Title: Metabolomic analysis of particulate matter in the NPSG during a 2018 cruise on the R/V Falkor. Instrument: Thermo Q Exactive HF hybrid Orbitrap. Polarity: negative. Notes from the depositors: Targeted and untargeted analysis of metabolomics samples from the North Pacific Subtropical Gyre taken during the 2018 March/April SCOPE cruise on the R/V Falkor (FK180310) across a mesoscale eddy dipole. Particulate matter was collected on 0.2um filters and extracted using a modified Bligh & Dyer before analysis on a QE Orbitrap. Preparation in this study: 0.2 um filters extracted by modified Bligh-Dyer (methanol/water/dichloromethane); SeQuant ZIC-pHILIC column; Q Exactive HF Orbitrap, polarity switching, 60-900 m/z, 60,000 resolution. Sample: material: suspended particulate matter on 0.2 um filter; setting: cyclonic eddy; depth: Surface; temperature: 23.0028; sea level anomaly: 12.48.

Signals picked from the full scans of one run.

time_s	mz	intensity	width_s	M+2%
1180	123.019	2.1e5	22	-
1180	138.030	2.1e5	13	-
1180	178.062	2.0e5	7	-
1180	139.050	1.9e5	6	-
1180	184.062	1.8e5	26	-
1180	112.039	1.8e5	5	-
1180	108.056	1.6e5	9	-
1180	151.062	9.4e4	5	-
1181	105.045	6.3e5	44	-
1181	82.040	5.3e5	19	-
1181	123.055	5.0e5	24	-
1181	125.035	4.3e5	9	-
1181	121.040	3.8e5	29	-
1181	111.019	3.2e5	5	-
1181	161.046	2.8e5	19	-
1181	208.953	2.6e5	25	-
1181	164.046	2.5e5	19	-
1181	152.046	2.4e5	13	-
1181	193.073	1.6e5	7	-
1181	183.067	1.2e5	9	-
1182	204.089	1.2e5	5	-
1183	125.899	1.4e5	36	-
1183	171.102	1.2e5	8	-
1184	182.955	5.2e5	34	-
1184	247.931	4.3e5	36	-
1184	284.407	2.4e5	5	-
1185	158.008	1.7e5	9	-
1185	95.024	5.7e5	30	-
1185	93.008	3.4e5	24	-
1185	100.039	1.8e5	14	-
1185	72.008	1.6e5	14	-
1185	277.129	9.4e4	6	-
1186	259.920	2.2e5	7	-
1186	365.884	1.4e5	6	-
1187	74.961	4.6e5	32	-
1187	288.888	3.1e5	31	-
1187	484.836	2.9e5	12	-
1187	60.975	1.6e5	14	-
1187	323.899	1.3e5	7	-
1188	86.024	6.5e5	33	-
1188	345.888	2.5e5	10	-
1188	398.870	2.1e5	18	-
1188	118.941	2.0e5	17	-
1188	113.035	1.7e5	11	-
1188	238.913	1.6e5	12	-
1189	134.035	6.7e5	63	-
1189	65.997	6.5e5	15	-
1189	107.024	6.4e5	10	-
1189	81.045	5.4e5	65	-
1189	108.019	4.8e5	17	-
1189	182.923	2.5e5	36	-
1189	94.004	2.5e5	20	-
1189	67.029	2.0e5	18	-
1189	76.003	2.0e5	18	-
1189	60.979	1.9e5	16	-
1189	292.906	1.8e5	22	-
1189	94.029	1.7e5	11	-
1189	96.056	1.5e5	31	-
1189	185.971	1.3e5	10	-
1190	175.062	4.9e5	5	-
1190	485.838	1.4e5	14	-
1191	60.869	6.5e5	12	-
1191	130.040	6.4e5	8	-
1191	157.051	5.4e5	34	-
1191	119.024	3.0e5	20	-
1191	172.062	3.0e5	12	-
1191	216.089	2.6e5	15	-
1191	206.937	2.3e5	24	-
1191	133.040	2.3e5	15	-
1191	354.860	1.7e5	20	-
1191	89.013	1.4e5	5	-
1192	352.863	5.3e5	36	-
1192	220.918	3.0e5	28	-
1192	150.030	2.7e5	24	-
1192	190.073	2.3e5	12	-
1192	60.974	2.0e5	36	-
1192	173.082	1.9e5	32	-
1193	458.859	4.7e5	42	-
1193	181.958	4.6e5	30	-
1193	419.868	3.1e5	39	-
1193	313.903	2.5e5	39	-
1193	248.895	2.4e5	14	-
1193	138.019	1.1e5	6	-
1194	248.927	4.9e5	50	-
1194	270.917	2.9e5	5	-
1194	140.933	2.3e5	22	-
1194	76.958	2.1e5	29	-
1195	392.855	3.2e5	19	-
1195	354.892	3.0e5	47	-
1195	239.930	2.8e5	9	-
1195	780.744	1.6e5	16	-
1195	286.891	5.7e5	40	-
1195	251.421	3.1e5	40	-
1195	75.008	2.9e5	109	-
1195	353.896	2.8e5	42	-
1195	220.950	2.3e5	31	-
1195	72.008	1.6e5	5	-
1195	540.808	1.5e5	5	-
1196	118.040	6.5e5	4	-
1196	171.067	6.5e5	6	-
1196	159.067	5.3e5	52	-
1196	186.078	3.5e5	4	-
1196	147.067	3.1e5	6	-
1196	537.827	2.4e5	10	-
1196	284.906	1.7e5	19	-
1196	185.976	1.6e5	18	-
1197	246.898	6.4e5	36	-
1197	251.919	2.2e5	16	-
1197	225.968	2.0e5	9	-
1197	274.926	1.5e5	23	-
1197	185.082	1.4e5	5	-
1197	451.851	1.2e5	8	-
1198	525.833	1.7e5	24	-
1199	165.973	1.8e5	11	-
1200	73.028	2.4e5	44	-
1200	118.951	2.0e5	18	-
1200	61.010	1.9e5	25	-
1200	727.760	1.9e5	5	-
1201	61.027	3.1e5	31	-
1202	357.885	6.0e5	28	-
1202	569.315	2.4e5	13	-
1202	459.862	1.3e5	8	-
1203	390.372	6.4e5	23	-
1203	61.017	3.7e5	19	-
1203	842.724	1.8e5	6	-
1204	557.842	3.2e5	13	-
1204	630.795	2.4e5	28	-
1204	96.008	2.3e5	8	-
1204	287.923	1.8e5	17	-
1204	380.890	1.7e5	29	-
1204	117.019	1.3e5	6	-
1205	337.888	4.3e5	37	-
1205	526.845	3.6e5	9	-
1205	227.351	3.0e5	32	-
1205	60.974	2.0e5	15	-
1206	304.404	5.4e5	27	-
1206	248.945	1.9e5	8	-
1206	293.920	1.1e5	6	-
1207	390.871	4.7e5	13	-
1207	434.843	4.4e5	55	-
1207	238.913	2.0e5	7	-
1207	76.969	1.6e5	10	-
1207	449.861	1.4e5	6	-
1208	143.107	1.6e5	14	-
1208	641.825	1.4e5	8	-
1209	90.009	5.3e5	4	-
1209	162.067	3.7e5	32	-
1209	323.899	2.4e5	9	-
1209	89.023	2.0e5	30	-
1209	216.089	1.7e5	17	-
1210	124.971	2.8e5	35	-
1210	527.330	2.4e5	12	-
1210	81.014	1.6e5	9	-
1211	284.408	3.1e5	27	-
1211	270.917	2.3e5	20	-
1211	399.884	1.6e5	5	-
1212	60.947	3.3e5	119	-
1212	602.803	3.0e5	15	-
1212	99.005	1.4e5	9	-
1212	621.793	6.6e5	24	-
1212	515.851	5.3e5	25	-
1212	258.909	2.8e5	27	-
1212	325.904	2.7e5	6	-
1212	61.036	2.6e5	61	-
1212	274.926	1.8e5	8	-
1212	423.866	1.8e5	12	-
1212	177.946	1.8e5	26	-
1212	335.398	1.4e5	8	-
1213	549.319	4.1e5	12	-
1213	655.786	3.0e5	9	-
1213	736.798	2.5e5	12	-
1213	486.855	2.5e5	26	-
1213	313.918	2.0e5	11	-
1213	354.860	1.7e5	10	-
1213	198.078	1.7e5	13	-
1214	622.296	2.4e5	15	-
1214	708.268	2.1e5	10	-
1214	580.814	1.7e5	12	-
1215	772.749	3.2e5	13	-
1215	593.809	2.7e5	9	-
1215	227.348	2.6e5	12	-
1215	380.890	2.2e5	11	-
1215	752.760	2.1e5	4	-
1215	127.039	1.7e5	6	-
1215	101.060	1.6e5	12	-
1215	524.868	1.6e5	5	-
1216	164.977	1.3e5	27	-
1217	410.867	5.2e5	38	-
1217	376.882	3.2e5	20	-
1218	458.831	3.3e5	36	-
1218	641.825	2.2e5	5	-
1218	238.913	2.1e5	6	-
1218	257.930	1.9e5	20	-
1218	101.034	1.8e5	10	-
1218	538.333	1.6e5	9	-
1219	173.046	3.3e5	17	-
1219	144.056	3.0e5	29	-
1219	160.051	3.0e5	23	-
1219	569.814	2.9e5	29	-
1219	94.029	2.2e5	16	-
